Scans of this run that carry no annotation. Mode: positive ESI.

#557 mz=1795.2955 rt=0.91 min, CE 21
strong (>30%): 203.0851
medium (5-30%): 150.3938 170.8165 209.0719 220.3150 229.7284 272.9188 441.2126 725.6926 729.1113 846.3030 853.7222 1063.9697 1660.3776 1783.7997

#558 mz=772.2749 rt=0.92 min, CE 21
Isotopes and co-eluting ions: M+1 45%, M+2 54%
strong (>30%): 90.9465 102.9418 199.0155 213.0126 239.0942 291.1852 322.3513 358.7598 518.8292 772.2700

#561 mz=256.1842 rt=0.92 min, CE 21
strong (>30%): 256.1843
medium (5-30%): 194.0091 203.0855
weak (<5%): 76.0710 117.8680

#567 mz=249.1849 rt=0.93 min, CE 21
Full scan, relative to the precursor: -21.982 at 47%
strong (>30%): 203.0854 249.1841
medium (5-30%): 85.0939 119.8682 142.9693 161.0962 177.9693 180.8374

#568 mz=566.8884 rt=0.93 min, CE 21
strong (>30%): 203.0853
medium (5-30%): 137.9584 170.7944 281.2263 327.9609

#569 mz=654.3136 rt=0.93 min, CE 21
strong (>30%): 88.4732 90.2830 100.4059 106.4924 114.2598 133.5166 146.2803 250.4669 252.5476 370.1348 469.7124 625.1623

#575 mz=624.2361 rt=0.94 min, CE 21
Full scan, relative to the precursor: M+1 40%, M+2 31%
strong (>30%): 202.0775 295.1029 624.2374
medium (5-30%): 90.0683 103.8819 149.9239 347.9424 364.0052

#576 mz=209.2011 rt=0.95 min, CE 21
strong (>30%): 209.2011
medium (5-30%): 202.0773
weak (<5%): 54.9788 59.9616 100.0324 178.9974 191.1779 203.0855

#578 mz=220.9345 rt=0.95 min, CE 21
strong (>30%): 90.9767 202.0777
medium (5-30%): 54.9525 82.8816 106.9890 159.9605 164.9083 202.1444

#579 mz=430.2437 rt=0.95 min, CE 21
strong (>30%): 202.0776
medium (5-30%): 54.9677 66.9277 73.0468 158.9642 173.0474 203.0854 402.8021 430.2449

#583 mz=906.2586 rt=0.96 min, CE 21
strong (>30%): 202.0777 906.2581
medium (5-30%): 203.0844 209.0667 264.0202 281.0505 299.0609 339.1211 355.0692 389.9061 429.0901 514.1122 829.4172

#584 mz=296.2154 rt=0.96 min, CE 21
strong (>30%): 202.0780 207.1858 296.2158
medium (5-30%): 85.0323 90.9767 112.9928 125.1074 203.0853 203.1277 219.2160 219.2325

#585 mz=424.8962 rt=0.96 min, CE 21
strong (>30%): 158.9645 202.0777
medium (5-30%): 61.8951 61.9318 141.9085 168.0212 254.2277 424.8982

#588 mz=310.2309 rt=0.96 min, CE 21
strong (>30%): 202.0780 207.1856 310.2319
medium (5-30%): 62.9309 95.9073 111.0549 198.1996 203.0843 298.8978

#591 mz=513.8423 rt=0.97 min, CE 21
strong (>30%): 202.0778
medium (5-30%): 104.8602 122.9388 156.1931 203.0848 227.1190 263.3084 462.8400 495.5437

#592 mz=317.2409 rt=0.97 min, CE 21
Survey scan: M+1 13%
strong (>30%): 102.1277 202.0774
medium (5-30%): 92.0879 152.0461 203.0822 239.8904

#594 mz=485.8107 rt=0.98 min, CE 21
strong (>30%): 202.0777
medium (5-30%): 104.9300 149.0313 203.0848 236.8770 312.9317 430.6703

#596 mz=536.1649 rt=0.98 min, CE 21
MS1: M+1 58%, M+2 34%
strong (>30%): 202.0779 299.0620
medium (5-30%): 57.0624 225.9198 270.2847 415.0371 471.2574 536.1630

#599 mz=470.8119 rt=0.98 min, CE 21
strong (>30%): 60.9786 263.1174 379.6751

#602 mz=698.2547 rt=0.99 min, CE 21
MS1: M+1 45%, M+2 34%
strong (>30%): 221.0844 239.0949 295.1022 698.2542
medium (5-30%): 130.0879 143.1337 164.0761 200.1212 213.7717 299.0616 352.6971 369.1223

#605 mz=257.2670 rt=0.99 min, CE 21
strong (>30%): 257.2670
medium (5-30%): 64.0655 93.9794 107.0057 169.0290 184.8271 203.0970

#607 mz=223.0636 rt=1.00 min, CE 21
strong (>30%): 223.0632
medium (5-30%): 149.0232

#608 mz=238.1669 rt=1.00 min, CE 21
strong (>30%): 203.0851 238.1673
medium (5-30%): 66.9207 95.0067 98.0033 131.0853 132.0890 227.7950

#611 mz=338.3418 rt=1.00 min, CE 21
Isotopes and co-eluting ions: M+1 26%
strong (>30%): 338.3412
medium (5-30%): 50.9439 261.1402

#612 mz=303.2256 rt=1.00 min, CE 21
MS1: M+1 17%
strong (>30%): 102.1277 203.0852
medium (5-30%): 56.8972 86.0002 93.0991 141.8845

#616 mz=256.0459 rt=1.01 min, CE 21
strong (>30%): 194.0092 203.0854 256.0461
medium (5-30%): 69.9237 88.9224

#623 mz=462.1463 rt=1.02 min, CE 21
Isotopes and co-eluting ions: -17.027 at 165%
strong (>30%): 54.4476 80.0786 81.6711 107.6177 134.9377 137.3316 139.6112 145.2333 147.3802 194.3235 220.0513

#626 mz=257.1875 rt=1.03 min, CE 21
strong (>30%): 203.0853 257.1876
medium (5-30%): 128.8426 134.8980 189.2101

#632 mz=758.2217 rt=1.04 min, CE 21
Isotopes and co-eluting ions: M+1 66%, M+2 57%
strong (>30%): 299.0616 758.2216
medium (5-30%): 149.0448 203.0854 221.0847 225.0434 239.0946 281.0506 341.0180 355.0699 359.0285 415.0373 429.0880 503.1076
weak (<5%): 135.0694 167.0550 281.0335 353.7030

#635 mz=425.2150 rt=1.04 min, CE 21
strong (>30%): 158.9637 425.2138
medium (5-30%): 190.2347 290.8554 294.7896 310.0176 387.2879 399.3368

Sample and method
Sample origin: Homo sapiens; human cytomegalovirus
Mass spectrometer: Thermo Orbitrap Exploris 240
Treatment: HCMV infection with vehicle (water)
Time: 72 hours post infection
Method: positive mode, reversed phase C18
Strain: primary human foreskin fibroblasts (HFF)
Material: cultured primary fibroblast cells
Sample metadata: dna synthesis inhibtor: H20 Time
Data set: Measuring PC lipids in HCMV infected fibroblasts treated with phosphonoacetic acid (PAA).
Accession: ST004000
